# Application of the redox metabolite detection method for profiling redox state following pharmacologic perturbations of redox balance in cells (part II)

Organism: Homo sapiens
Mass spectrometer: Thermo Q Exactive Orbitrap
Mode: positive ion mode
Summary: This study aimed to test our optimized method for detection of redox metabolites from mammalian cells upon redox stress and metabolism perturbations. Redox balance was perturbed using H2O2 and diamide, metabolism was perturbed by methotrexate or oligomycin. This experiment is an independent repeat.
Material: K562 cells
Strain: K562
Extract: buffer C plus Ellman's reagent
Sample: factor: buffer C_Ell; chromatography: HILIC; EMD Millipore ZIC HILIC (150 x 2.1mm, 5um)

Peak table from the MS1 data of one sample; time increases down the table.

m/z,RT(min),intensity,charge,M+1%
401.124,3.26,7.2e4,-,-
468.299,3.26,6.6e4,-,-
234.133,3.29,2.9e5,-,-
197.103,3.29,2.1e5,-,-
251.000,3.29,2.0e5,-,-
358.233,3.29,1.9e5,-,-
177.113,3.29,1.1e5,-,-
75.093,3.29,8.2e4,-,-
123.040,3.29,6.2e4,-,-
498.879,3.33,1.5e5,-,-
176.037,3.33,1.4e5,-,-
353.173,3.33,1.3e5,-,-
532.439,3.33,1.0e5,-,-
218.138,3.33,9.1e4,-,-
90.091,3.33,7.4e4,-,-
252.053,3.36,3.1e5,-,-
127.039,3.36,2.5e5,-,-
147.076,3.36,1.9e5,-,-
537.166,3.36,1.0e5,-,-
186.196,3.36,8.8e4,-,-
163.075,3.36,7.9e4,-,-
234.185,3.36,7.3e4,-,-
709.195,3.40,4.0e5,1,40
472.915,3.40,3.6e5,-,-
391.072,3.40,2.6e5,-,-
191.164,3.40,1.5e5,-,-
172.097,3.40,1.5e5,-,-
804.988,3.40,1.2e5,-,-
513.356,3.40,9.3e4,-,-
257.153,3.40,7.9e4,-,-
158.154,3.43,2.7e5,-,-
153.066,3.43,2.4e5,-,-
313.175,3.43,1.5e5,-,-
408.194,3.43,1.1e5,-,-
91.054,3.43,9.0e4,-,-
415.211,3.43,8.1e4,-,-
477.151,3.43,7.4e4,-,-
183.149,3.43,7.3e4,-,-
172.169,3.43,7.2e4,-,-
312.228,3.43,6.9e4,-,-
825.023,3.43,6.0e4,-,-
375.098,3.47,1.1e6,1,18
167.081,3.47,2.8e5,-,-
426.205,3.47,2.2e5,-,-
217.121,3.47,2.1e5,-,-
360.362,3.47,1.8e5,-,-
286.103,3.47,1.7e5,-,-
645.064,3.47,1.7e5,-,-
154.061,3.47,1.6e5,-,-
356.115,3.47,1.4e5,-,-
664.461,3.47,9.9e4,-,-
461.253,3.47,9.8e4,-,-
903.856,3.47,8.7e4,-,-
476.394,3.47,8.6e4,-,-
611.183,3.47,5.3e4,-,-
229.154,3.51,4.1e5,-,-
331.108,3.51,2.0e5,-,-
916.831,3.51,1.7e5,-,-
339.344,3.51,1.6e5,-,-
663.023,3.51,1.5e5,-,-
79.002,3.51,9.8e4,-,-
208.100,3.51,9.5e4,-,-
600.059,3.51,8.7e4,-,-
172.152,3.51,8.1e4,-,-
103.956,3.51,7.7e4,-,-
328.161,3.51,6.4e4,-,-
127.086,3.54,8.1e5,-,-
138.102,3.54,4.1e5,-,-
803.041,3.54,2.6e5,1,42
910.848,3.54,1.8e5,-,-
279.133,3.54,1.6e5,-,-
158.117,3.54,1.4e5,-,-
353.093,3.54,1.4e5,-,-
285.133,3.54,1.2e5,-,-
195.102,3.54,1.0e5,-,-
491.947,3.54,9.0e4,-,-
195.076,3.54,8.7e4,-,-
159.117,3.54,7.9e4,-,-
170.073,3.58,8.1e5,-,-
900.858,3.58,7.6e5,1,46
151.061,3.58,4.7e5,-,-
121.039,3.58,4.3e5,-,-
124.076,3.58,4.0e5,-,-
245.149,3.58,2.5e5,-,-
399.127,3.58,2.4e5,-,-
170.139,3.58,2.0e5,-,-
142.086,3.58,2.0e5,-,-
170.021,3.58,1.4e5,-,-
325.143,3.58,1.4e5,-,-
233.151,3.58,1.3e5,-,-
690.214,3.58,1.2e5,-,-
205.086,3.58,1.1e5,-,-
134.060,3.61,9.5e5,-,-
170.075,3.61,7.5e5,-,-
355.112,3.61,7.4e5,-,-
283.103,3.61,7.0e5,-,-
662.020,3.61,5.3e5,-,-
113.071,3.61,5.0e5,-,-
171.078,3.61,3.9e5,-,-
474.044,3.61,3.4e5,-,-
